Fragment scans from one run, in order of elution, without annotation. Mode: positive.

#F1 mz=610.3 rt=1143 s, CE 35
195.2:184 224.2:39 236.1:98 365.2:107 366.3:52 368.1:125 395.4:41 396.6:110 397.3:999 398.2:241 399.4:37 436.3:120 448.2:891 449.3:206 577.3:240 578.3:83 591.3:38 592.4:44

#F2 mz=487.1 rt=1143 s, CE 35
327.2:59 349.1:54 367.1:999 368.3:203 391.1:94 433.2:139 434.2:32 451.1:142 452.3:45 469.1:190 470.1:51

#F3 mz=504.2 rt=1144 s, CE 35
487.1:999 488.2:79

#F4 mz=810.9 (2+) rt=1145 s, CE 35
666.1:130 680.1:600 680.9:99 722.7:142 727.7:47 736.6:999 737.5:119 788.2:159 789.1:54 793.3:59 994.5:54 1065.6:92 1066.7:61 1164.6:242 1165.6:98 1166.7:56 1221.7:69 1222.7:55

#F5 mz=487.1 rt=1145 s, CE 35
327.1:45 349.1:46 367.1:999 368.1:206 391.1:107 433.1:126 434.2:44 451.1:142 452.1:34 469.1:169 470.3:40

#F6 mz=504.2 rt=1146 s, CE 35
487.2:999 488.2:60

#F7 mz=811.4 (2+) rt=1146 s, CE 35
665.8:159 666.6:175 679.8:555 680.5:546 681.5:109 722.4:99 723.2:114 727.8:94 736.4:959 737.1:999 738.2:129 788.1:236 793.3:91 794.2:112 1065.5:98 1164.6:264 1165.7:163 1221.6:149

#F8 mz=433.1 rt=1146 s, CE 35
271.2:999 272.1:123

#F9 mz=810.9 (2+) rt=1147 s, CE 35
665.9:90 666.7:102 680.1:694 680.9:81 722.6:126 723.4:43 727.7:80 736.6:999 737.5:226 788.2:203 793.2:92 994.3:51 1065.5:82 1066.6:52 1164.5:199 1165.5:120 1221.7:111 1222.7:76

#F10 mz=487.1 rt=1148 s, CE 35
327.1:58 349.0:41 367.1:999 368.1:199 391.1:96 433.2:119 434.2:32 451.1:150 452.2:31 469.2:178

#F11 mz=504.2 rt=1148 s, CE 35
487.1:999 488.2:56

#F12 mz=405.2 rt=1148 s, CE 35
170.2:68 203.5:65 225.1:314 243.1:92 260.3:104 298.1:70 323.2:93 332.7:192 360.2:74 362.9:65 368.3:137 369.3:89 370.4:66 375.2:68 385.2:161 386.3:652 387.1:999 388.2:105

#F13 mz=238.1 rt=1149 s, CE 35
86.1:264 87.1:147 88.0:181 105.0:64 116.0:94 123.0:52 192.2:34 220.1:999 221.1:125

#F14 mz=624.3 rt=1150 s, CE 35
191.3:34 209.3:999 227.2:161 341.3:95 345.2:99 363.2:51 381.1:104 395.4:133 411.4:83 413.3:303 421.0:55 439.2:136 457.1:227 475.1:354 593.4:93 607.4:579

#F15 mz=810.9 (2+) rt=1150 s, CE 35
666.1:253 667.1:86 680.1:999 681.2:135 722.6:261 723.5:70 727.7:91 736.4:905 737.1:848 738.0:79 788.2:271 789.2:65 793.2:96 1065.5:131 1066.5:75 1164.6:219 1165.7:147 1221.6:116

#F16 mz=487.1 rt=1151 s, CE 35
327.2:68 349.2:57 367.1:999 368.2:217 391.1:103 433.2:141 434.1:37 451.1:199 452.2:44 469.1:229 470.2:46

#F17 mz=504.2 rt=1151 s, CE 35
487.1:999 488.2:85

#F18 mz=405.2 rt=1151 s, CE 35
154.1:64 174.3:65 193.2:74 204.4:65 221.5:62 225.1:97 324.5:72 347.2:121 350.4:67 351.1:106 359.1:121 361.1:65 368.8:69 369.4:124 386.3:999 387.3:323 388.4:115 393.6:125

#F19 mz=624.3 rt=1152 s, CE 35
191.2:42 209.2:999 227.2:138 327.2:36 341.2:69 345.1:122 363.3:31 381.0:64 395.3:64 413.3:148 421.1:46 439.2:129 457.1:274 474.9:302 593.4:33 607.4:269

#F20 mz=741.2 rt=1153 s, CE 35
287.1:999 433.1:37 449.0:140 594.9:203

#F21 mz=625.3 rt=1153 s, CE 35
209.2:999 210.1:92 227.1:118 327.2:32 341.1:101 345.2:102 381.0:69 395.4:70 413.2:138 414.3:31 421.2:48 439.1:104 457.0:215 475.0:302 476.1:53 593.3:32 607.3:222 608.4:85

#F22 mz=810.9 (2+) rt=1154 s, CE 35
666.1:193 667.0:56 680.1:611 681.1:92 722.6:156 723.4:49 727.8:63 736.6:999 737.6:196 788.1:163 789.2:58 792.9:49 793.6:88 1065.5:77 1164.6:163 1165.6:103 1221.6:83 1222.8:66

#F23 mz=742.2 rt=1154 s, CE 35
287.1:999 288.2:91 433.0:52 449.0:125 594.9:232

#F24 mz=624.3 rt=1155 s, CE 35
191.1:30 209.3:999 227.2:119 327.1:58 341.1:63 345.2:74 363.0:75 381.1:68 395.4:72 413.4:173 421.2:46 439.3:137 457.1:217 475.1:259 593.3:53 607.3:300

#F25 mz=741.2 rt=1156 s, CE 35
287.1:999 433.1:44 449.1:146 594.4:33 595.1:181

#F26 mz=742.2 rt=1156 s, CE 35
287.1:999 288.2:104 433.1:40 449.0:154 594.9:240 596.0:38

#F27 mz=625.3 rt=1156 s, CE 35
209.2:999 210.2:128 227.2:145 327.1:45 341.2:118 345.0:105 381.1:76 395.3:108 413.3:262 414.4:48 421.1:41 439.1:118 457.2:250 458.2:69 474.8:323 476.0:44 607.3:495 608.4:176

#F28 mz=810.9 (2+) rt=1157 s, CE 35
666.1:131 680.1:522 681.0:108 722.7:171 727.7:56 736.7:999 737.7:205 787.9:119 788.6:64 792.9:44 793.7:86 794.6:44 1065.6:96 1066.6:51 1164.6:192 1165.5:108 1221.7:74 1222.7:67

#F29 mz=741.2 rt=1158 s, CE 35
287.1:999 433.2:52 449.1:158 595.1:196

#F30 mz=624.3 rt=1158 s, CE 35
209.3:999 227.2:152 341.1:81 345.0:96 363.1:66 381.1:131 395.3:173 411.3:82 413.3:470 421.2:52 439.1:63 457.2:196 474.5:59 475.1:249 589.1:48 593.3:153 607.3:992 608.4:77

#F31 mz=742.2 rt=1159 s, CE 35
287.2:999 288.2:137 433.0:40 449.0:117 450.2:35 594.9:272 596.1:45

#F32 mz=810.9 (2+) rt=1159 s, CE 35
666.0:220 666.7:180 679.9:590 680.6:536 722.7:271 727.8:111 736.4:862 737.1:999 738.0:121 788.1:270 789.1:93 793.2:94 994.4:77 1065.5:167 1164.5:283 1165.6:212 1221.6:149 1222.6:125

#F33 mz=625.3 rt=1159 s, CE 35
209.2:637 210.3:72 227.2:100 341.2:42 345.1:58 354.2:46 381.2:107 395.2:208 396.2:66 411.3:116 413.3:603 414.2:136 439.3:70 457.0:151 475.0:135 593.4:125 607.3:999 608.4:400

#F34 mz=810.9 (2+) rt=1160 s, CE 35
665.9:107 666.6:115 680.1:623 681.1:112 722.7:178 723.7:58 728.4:54 736.6:999 737.6:241 788.2:161 793.2:92 994.4:48 1065.5:88 1066.6:50 1164.6:169 1165.6:126 1221.6:95 1222.6:55

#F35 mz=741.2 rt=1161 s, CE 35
266.3:30 287.1:999 433.4:60 449.1:101 595.0:267

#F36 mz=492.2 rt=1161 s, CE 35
163.1:33 191.2:105 209.2:164 225.0:40 227.1:999 228.2:71 288.9:147 306.8:55 317.2:31 395.1:75 421.1:191 438.9:273 456.9:360 458.0:49 473.9:34 474.8:71

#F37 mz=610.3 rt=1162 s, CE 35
195.1:166 236.2:73 365.3:125 366.3:53 368.2:116 395.2:39 397.3:999 398.3:220 399.4:31 413.4:37 434.3:34 436.2:140 437.3:38 448.3:980 449.3:236 577.3:233 578.3:81 592.4:42

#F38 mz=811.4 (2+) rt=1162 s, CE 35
666.1:197 680.1:583 681.1:127 722.7:149 727.8:43 736.6:999 737.7:191 787.9:99 788.6:106 793.4:76 994.4:55 1065.5:86 1066.5:53 1164.6:180 1165.6:112 1166.5:47 1221.6:90 1222.6:57

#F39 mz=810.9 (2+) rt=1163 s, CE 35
665.8:95 666.6:97 680.1:559 681.0:118 722.6:182 728.1:64 736.6:999 737.6:172 788.2:189 793.7:92 994.5:50 1065.5:77 1066.6:57 1164.6:168 1165.6:135 1166.6:49 1221.5:92 1222.7:47

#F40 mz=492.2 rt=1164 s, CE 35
191.1:102 209.2:112 227.1:999 228.1:72 289.0:31 317.2:33 395.2:74 421.2:200 439.0:240 456.9:425 458.1:45 474.9:49

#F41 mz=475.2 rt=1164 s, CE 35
191.2:138 201.2:38 209.0:97 227.2:999 229.2:68 247.1:286 317.0:52 327.4:76 329.2:41 344.2:317 394.7:57 395.4:43 419.5:50 420.7:36 421.3:148 439.1:285 456.2:134 457.1:579

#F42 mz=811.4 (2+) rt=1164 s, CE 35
666.2:241 679.9:565 680.6:596 722.6:298 727.8:136 736.3:904 737.0:999 737.7:294 788.1:259 789.0:88 793.4:68 1065.6:161 1066.6:100 1164.6:296 1165.6:179 1166.6:65 1221.6:139 1222.6:62

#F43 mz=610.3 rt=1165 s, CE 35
174.2:34 195.2:152 236.2:62 365.2:120 366.3:45 368.2:117 395.4:41 397.2:999 398.2:235 399.2:36 413.4:31 436.2:127 448.3:926 449.2:252 450.3:37 577.3:242 578.3:70 592.4:39

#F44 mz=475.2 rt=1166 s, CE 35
191.3:48 201.1:43 207.1:45 208.2:37 209.1:113 227.2:999 247.1:106 248.2:58 326.0:53 327.2:35 344.2:233 345.2:44 395.3:99 421.2:181 439.1:299 441.1:39 456.4:119 457.1:626

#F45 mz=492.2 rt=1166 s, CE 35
191.1:107 209.2:158 227.2:999 228.3:70 317.2:37 395.2:72 421.1:173 439.0:222 456.4:55 457.0:324 457.9:40 474.3:31

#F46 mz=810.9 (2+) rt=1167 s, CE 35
666.1:242 680.1:969 681.0:242 722.7:335 727.7:102 728.5:71 736.4:884 737.1:999 738.0:79 788.2:289 789.2:117 793.2:116 794.1:96 1065.6:174 1066.6:78 1164.6:365 1165.6:277 1221.6:122

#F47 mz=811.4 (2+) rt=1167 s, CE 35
666.1:158 667.0:46 680.1:529 681.1:139 722.7:140 727.6:50 736.7:999 737.6:228 788.1:130 788.8:44 793.3:85 794.1:55 994.5:56 1065.6:78 1164.6:188 1165.6:104 1221.5:62 1222.6:56

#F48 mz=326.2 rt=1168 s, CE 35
163.0:62 268.2:413 269.2:115 308.3:135 309.0:999

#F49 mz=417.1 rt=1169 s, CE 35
255.2:999 256.2:129

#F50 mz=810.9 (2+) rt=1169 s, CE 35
666.1:165 680.1:536 681.1:92 722.4:93 723.2:81 728.1:57 736.6:999 737.6:131 788.2:166 793.3:48 794.0:39 994.4:59 1065.5:80 1066.6:57 1164.6:186 1165.6:118 1221.6:84 1222.6:68

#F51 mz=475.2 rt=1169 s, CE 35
149.2:48 175.4:66 191.2:67 207.1:241 208.1:201 209.2:179 227.2:999 231.1:51 247.2:55 248.9:56 344.2:59 421.3:155 438.0:97 439.1:182 441.0:89 455.5:100 456.4:174 457.0:558

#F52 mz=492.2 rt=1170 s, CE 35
167.1:32 191.2:103 209.3:259 227.1:999 228.2:52 395.3:96 421.2:187 422.3:35 439.0:270 456.9:491 458.0:51 475.0:99

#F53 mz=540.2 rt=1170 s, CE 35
177.2:75 181.2:62 193.1:92 209.1:839 210.2:75 312.0:82 327.2:48 330.0:123 361.0:40 369.2:124 383.2:191 384.3:41 387.2:999 388.3:133 391.3:54 401.2:175 419.1:955 420.1:89

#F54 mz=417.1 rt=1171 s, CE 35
255.2:999 256.1:135

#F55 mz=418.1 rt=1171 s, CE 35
255.2:999 256.1:151

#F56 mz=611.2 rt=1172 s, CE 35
195.1:49 287.2:999 365.3:37 368.3:39 397.2:299 398.3:68 436.3:34 448.3:298 449.1:283 450.2:30 577.3:79

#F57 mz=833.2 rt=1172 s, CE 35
255.1:711 417.1:999

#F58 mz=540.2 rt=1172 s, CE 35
177.2:72 181.2:76 193.2:77 209.1:929 210.2:65 312.1:72 327.3:49 330.1:162 369.3:128 383.2:183 387.3:961 388.3:120 401.1:154 419.1:999 420.2:104 521.1:87 522.2:53 523.1:193

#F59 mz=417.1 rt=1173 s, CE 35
255.1:999 256.1:146

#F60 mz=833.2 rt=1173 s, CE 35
255.2:640 417.1:999 810.2:31

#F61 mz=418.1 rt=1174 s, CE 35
255.1:999 256.1:148

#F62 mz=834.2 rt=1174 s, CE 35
255.2:720 256.2:41 417.1:999 418.1:77

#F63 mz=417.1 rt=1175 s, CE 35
255.1:999 256.1:114

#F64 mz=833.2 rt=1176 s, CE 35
255.2:830 417.1:999

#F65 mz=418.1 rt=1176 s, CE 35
255.1:999 256.2:152

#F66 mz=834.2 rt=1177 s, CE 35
255.1:646 256.1:54 417.1:999 418.0:106 695.8:38

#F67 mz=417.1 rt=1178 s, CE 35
255.1:999 256.2:132

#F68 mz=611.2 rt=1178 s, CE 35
195.2:48 287.2:999 365.3:35 368.1:40 397.3:364 398.3:96 436.2:49 448.2:339 449.1:270 450.4:32 577.3:90

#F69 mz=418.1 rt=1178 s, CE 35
255.1:999 256.1:144

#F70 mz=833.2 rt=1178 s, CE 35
255.1:507 417.1:999 455.4:32 474.5:55 546.3:42 586.9:57 680.4:38 682.2:48 706.6:52 710.6:35 734.2:67 746.5:41 774.0:77 808.8:69 810.0:68 818.9:75

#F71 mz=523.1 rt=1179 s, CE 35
257.1:185 281.1:230 299.2:999 300.2:98 323.1:850 324.2:107 361.0:101 365.1:187 371.2:32 383.2:260 384.2:59 385.1:53 401.1:330 402.4:142 403.0:620 404.0:99 505.0:236 506.0:47

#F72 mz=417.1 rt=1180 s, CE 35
255.2:999 256.2:129

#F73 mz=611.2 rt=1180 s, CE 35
195.1:140 236.3:76 287.2:983 365.2:111 366.2:50 368.2:121 397.3:980 398.3:234 399.3:51 436.3:109 437.2:39 448.3:999 449.2:413 450.3:73 577.2:226 578.3:92

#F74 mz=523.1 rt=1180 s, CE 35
193.1:51 257.1:186 273.3:55 281.2:260 299.1:999 300.3:142 323.1:852 324.1:132 360.9:110 365.2:226 366.2:63 383.2:301 384.3:50 401.1:362 402.3:106 403.0:651 404.0:93 505.1:229

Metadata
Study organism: Glycine max
MS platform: LTQ-FT (Thermo Fisher Scientific)
Run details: organism: Glycine max; tissue: green seed; cultivar: Kamogawashichiri
Dataset: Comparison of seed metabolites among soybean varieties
